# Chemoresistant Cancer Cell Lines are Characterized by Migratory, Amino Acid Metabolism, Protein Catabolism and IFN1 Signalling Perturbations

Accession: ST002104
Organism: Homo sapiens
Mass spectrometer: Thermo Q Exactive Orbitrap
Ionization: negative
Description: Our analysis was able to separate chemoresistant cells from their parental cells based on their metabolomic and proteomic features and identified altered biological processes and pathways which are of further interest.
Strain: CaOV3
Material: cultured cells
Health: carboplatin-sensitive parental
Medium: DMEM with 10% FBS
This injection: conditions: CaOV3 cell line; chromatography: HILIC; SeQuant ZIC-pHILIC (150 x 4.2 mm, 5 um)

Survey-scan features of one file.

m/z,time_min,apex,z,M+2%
358.796,14.89,7.4e5,-,-
337.947,14.89,7.4e5,-,-
355.934,14.89,7.1e5,-,-
503.931,14.91,4.0e6,1,43
387.020,14.91,2.0e6,-,-
559.891,14.91,1.7e6,-,-
514.015,14.91,1.3e6,-,-
421.993,14.91,1.1e6,-,-
446.104,14.91,6.9e5,-,-
537.994,14.91,6.7e5,-,-
449.870,14.91,6.6e5,-,-
413.893,14.91,6.2e5,-,-
595.953,14.91,6.2e5,-,-
171.834,14.92,1.6e6,-,-
550.638,14.92,1.1e6,-,-
679.804,14.92,9.6e5,-,-
300.837,14.92,9.6e5,-,-
474.713,14.92,8.1e5,-,-
434.023,14.92,6.0e5,-,-
294.824,14.92,5.9e5,-,-
453.863,14.92,5.7e5,-,-
176.825,14.94,2.2e6,-,-
391.910,14.94,1.3e6,-,-
548.641,14.94,8.9e5,-,-
183.983,14.94,7.2e5,-,-
478.732,14.94,7.0e5,-,-
403.966,14.94,6.7e5,-,-
540.685,14.94,6.4e5,-,-
571.974,14.94,5.4e5,-,-
256.867,14.95,9.9e5,-,-
477.033,14.95,9.4e5,-,-
538.687,14.95,8.0e5,-,-
236.949,14.95,5.9e5,-,-
316.806,14.97,3.6e6,-,-
215.049,14.97,3.1e6,-,-
314.809,14.97,3.0e6,-,-
215.073,14.97,2.1e6,-,-
174.047,14.97,1.8e6,-,-
217.052,14.97,1.1e6,-,-
439.060,14.97,6.1e5,-,-
160.842,14.98,3.4e6,-,-
219.034,14.98,2.6e6,-,-
214.998,14.98,2.5e6,-,-
294.973,14.98,1.1e6,-,-
196.913,14.98,1.0e6,-,-
562.587,14.98,9.6e5,-,-
100.001,14.98,9.4e5,-,-
530.673,14.98,9.1e5,-,-
354.801,14.98,8.8e5,-,-
532.671,14.98,8.5e5,-,-
216.995,14.98,8.1e5,-,-
450.861,14.98,7.8e5,-,-
198.909,14.98,7.7e5,-,-
554.829,14.98,7.4e5,-,-
321.080,14.98,7.2e5,-,-
430.726,14.98,7.0e5,-,-
518.851,14.98,6.5e5,-,-
470.846,14.98,5.6e5,-,-
269.087,15.00,4.8e6,-,-
215.011,15.00,3.8e6,-,-
215.061,15.00,2.6e6,-,-
127.897,15.00,1.5e6,-,-
217.008,15.00,1.4e6,-,-
174.931,15.00,1.4e6,-,-
455.052,15.00,1.2e6,-,-
311.940,15.00,1.1e6,-,-
262.900,15.00,8.4e5,-,-
612.788,15.00,7.5e5,-,-
256.934,15.00,7.2e5,-,-
506.627,15.00,6.3e5,-,-
274.988,15.01,3.6e6,-,-
453.054,15.01,1.9e6,-,-
388.906,15.01,1.4e6,-,-
624.737,15.01,1.4e6,-,-
688.884,15.01,1.3e6,-,-
176.928,15.01,1.2e6,-,-
511.013,15.01,1.1e6,-,-
164.836,15.01,1.1e6,-,-
255.978,15.01,1.0e6,-,-
352.931,15.01,9.7e5,-,-
475.036,15.01,8.9e5,-,-
382.721,15.01,8.7e5,-,-
369.899,15.01,7.5e5,-,-
410.890,15.01,7.1e5,-,-
516.854,15.01,6.6e5,-,-
552.635,15.01,6.3e5,-,-
291.069,15.01,6.1e5,-,-
371.895,15.01,6.1e5,-,-
528.805,15.01,5.9e5,-,-
330.949,15.03,4.1e6,-,-
384.717,15.03,1.9e6,-,-
334.944,15.03,1.6e6,-,-
289.958,15.03,1.5e6,-,-
490.111,15.03,1.4e6,-,-
622.740,15.03,1.4e6,-,-
746.842,15.03,1.3e6,-,-
234.952,15.03,1.2e6,-,-
291.955,15.03,1.1e6,-,-
114.936,15.03,1.0e6,-,-
296.970,15.03,9.1e5,-,-
313.936,15.03,8.8e5,-,-
412.887,15.03,8.0e5,-,-
316.955,15.03,6.7e5,-,-
368.748,15.03,6.2e5,-,-
150.881,15.03,5.6e5,-,-
342.978,15.03,5.5e5,-,-
332.947,15.04,4.4e6,-,-
395.095,15.04,2.7e6,-,-
233.996,15.04,1.8e6,-,-
175.038,15.04,1.4e6,-,-
566.778,15.04,1.3e6,-,-
564.783,15.04,1.2e6,-,-
513.010,15.04,1.2e6,-,-
744.845,15.04,1.2e6,-,-
397.093,15.04,1.1e6,-,-
156.030,15.04,1.0e6,-,-
526.087,15.04,1.0e6,-,-
548.070,15.04,9.6e5,-,-
115.003,15.04,9.6e5,-,-
626.734,15.04,9.4e5,-,-
690.882,15.04,7.3e5,-,-
602.772,15.04,7.0e5,-,-
568.775,15.04,6.4e5,-,-
270.091,15.04,6.3e5,-,-
231.999,15.06,4.9e6,-,-
196.023,15.06,3.0e6,-,-
253.981,15.06,2.1e6,-,-
686.887,15.06,1.5e6,-,-
392.902,15.06,1.3e6,-,-
249.047,15.06,1.2e6,-,-
114.019,15.06,1.2e6,-,-
347.107,15.06,1.1e6,-,-
448.863,15.06,9.9e5,-,-
606.028,15.06,8.5e5,-,-
152.877,15.06,7.2e5,-,-
276.985,15.06,6.9e5,-,-
390.904,15.07,2.1e6,-,-
254.871,15.07,1.1e6,-,-
500.998,15.07,1.1e6,-,-
199.019,15.07,1.0e6,-,-
518.789,15.07,8.6e5,-,-
463.024,15.07,8.0e5,-,-
564.585,15.07,6.8e5,-,-
379.897,15.07,6.4e5,-,-
197.022,15.09,2.6e6,-,-
496.806,15.09,2.5e6,-,-
215.004,15.09,2.0e6,-,-
554.766,15.09,1.3e6,-,-
174.020,15.09,1.1e6,-,-
618.913,15.09,9.2e5,-,-
426.898,15.09,9.1e5,-,-
612.725,15.09,9.0e5,-,-
734.831,15.09,8.1e5,-,-
550.772,15.09,7.8e5,-,-
514.796,15.09,7.7e5,-,-
210.975,15.09,7.2e5,-,-
217.001,15.09,7.2e5,-,-
266.992,15.09,6.9e5,-,-
556.961,15.09,5.5e5,-,-
380.890,15.10,3.6e6,-,-
434.854,15.10,3.1e6,-,-
458.833,15.10,1.6e6,-,-
552.769,15.10,1.3e6,-,-
440.845,15.10,1.2e6,-,-
499.001,15.10,1.1e6,-,-
460.831,15.10,1.1e6,-,-
516.792,15.10,1.0e6,-,-
443.039,15.10,9.5e5,-,-
616.916,15.10,9.3e5,-,-
668.687,15.10,7.8e5,-,-
155.011,15.10,7.3e5,-,-
382.887,15.10,6.5e5,-,-
556.762,15.10,6.4e5,-,-
393.052,15.10,5.7e5,-,-
436.851,15.12,4.9e6,-,-
494.810,15.12,2.8e6,-,-
284.958,15.12,2.7e6,-,-
264.994,15.12,2.3e6,-,-
273.008,15.12,2.0e6,-,-
604.902,15.12,1.6e6,-,-
441.041,15.12,1.5e6,-,-
492.813,15.12,1.5e6,-,-
132.038,15.12,1.4e6,-,-
498.804,15.12,1.3e6,-,-
313.113,15.12,1.3e6,-,-
424.901,15.12,1.3e6,-,-
662.860,15.12,1.0e6,-,-
405.065,15.12,8.7e5,-,-
660.864,15.12,7.9e5,-,-
614.722,15.12,7.2e5,-,-
157.960,15.12,7.2e5,-,-
674.873,15.12,7.0e5,-,-
412.760,15.12,7.0e5,-,-
227.065,15.12,6.8e5,-,-
670.684,15.12,6.8e5,-,-
676.872,15.12,6.6e5,-,-
576.746,15.12,6.4e5,-,-
544.813,15.12,6.3e5,-,-
446.884,15.12,5.9e5,-,-
494.676,15.12,5.9e5,-,-
